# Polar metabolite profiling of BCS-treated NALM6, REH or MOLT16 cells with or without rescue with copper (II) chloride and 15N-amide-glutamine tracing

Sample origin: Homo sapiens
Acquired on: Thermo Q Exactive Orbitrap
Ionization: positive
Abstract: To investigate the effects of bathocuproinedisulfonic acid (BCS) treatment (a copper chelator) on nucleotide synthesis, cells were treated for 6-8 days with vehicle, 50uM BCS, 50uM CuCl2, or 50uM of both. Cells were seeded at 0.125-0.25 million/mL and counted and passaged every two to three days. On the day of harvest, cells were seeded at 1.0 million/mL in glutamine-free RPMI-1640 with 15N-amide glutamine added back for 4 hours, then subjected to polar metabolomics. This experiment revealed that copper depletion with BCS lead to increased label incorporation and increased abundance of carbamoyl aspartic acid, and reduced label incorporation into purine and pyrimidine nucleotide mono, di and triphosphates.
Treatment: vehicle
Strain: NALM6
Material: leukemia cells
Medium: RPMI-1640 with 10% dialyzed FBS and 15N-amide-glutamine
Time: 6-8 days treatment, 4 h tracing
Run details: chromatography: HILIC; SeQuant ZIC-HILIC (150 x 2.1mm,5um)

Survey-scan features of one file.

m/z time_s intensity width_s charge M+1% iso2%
90.108 254 2.0e5 20 - - -
164.092 254 1.5e5 20 - - -
112.087 256 6.8e5 7 - - -
140.082 256 6.2e5 6 - - -
73.076 256 5.1e5 6 - - -
255.043 256 5.1e5 6 - - -
97.076 256 4.1e5 4 - - -
122.071 256 3.0e5 6 - - -
152.082 256 2.4e5 7 - - -
126.066 256 2.0e5 15 - - -
398.975 256 1.9e5 39 - - -
218.138 256 1.9e5 23 - - -
115.087 256 1.0e5 10 - - -
90.547 256 9.2e4 9 - - -
123.092 256 7.6e4 26 - - -
210.134 256 7.1e4 10 - - -
181.991 256 6.6e4 20 - - -
146.118 256 5.9e4 13 - - -
137.082 257 5.9e5 4 - - -
151.098 257 4.6e5 7 - - -
199.984 257 4.4e5 71 - - -
414.034 257 3.8e5 9 - - -
136.087 257 3.4e5 7 - - -
141.066 257 3.3e5 78 - - -
154.098 257 3.2e5 16 - - -
110.071 257 2.7e5 15 - - -
166.098 257 2.1e5 9 - - -
103.087 257 1.9e5 13 - - -
190.108 257 1.6e5 33 - - -
148.087 257 1.3e5 23 - - -
129.103 257 1.2e5 13 - - -
328.108 257 8.6e4 45 - - -
142.086 257 6.4e4 15 - - -
227.175 257 6.0e4 29 - - -
396.960 259 3.6e5 55 - - -
446.003 259 3.5e5 25 - - -
286.091 259 1.6e5 29 - - -
112.039 259 1.4e5 32 - - -
283.092 259 1.1e5 22 - - -
733.000 259 8.0e4 6 - - -
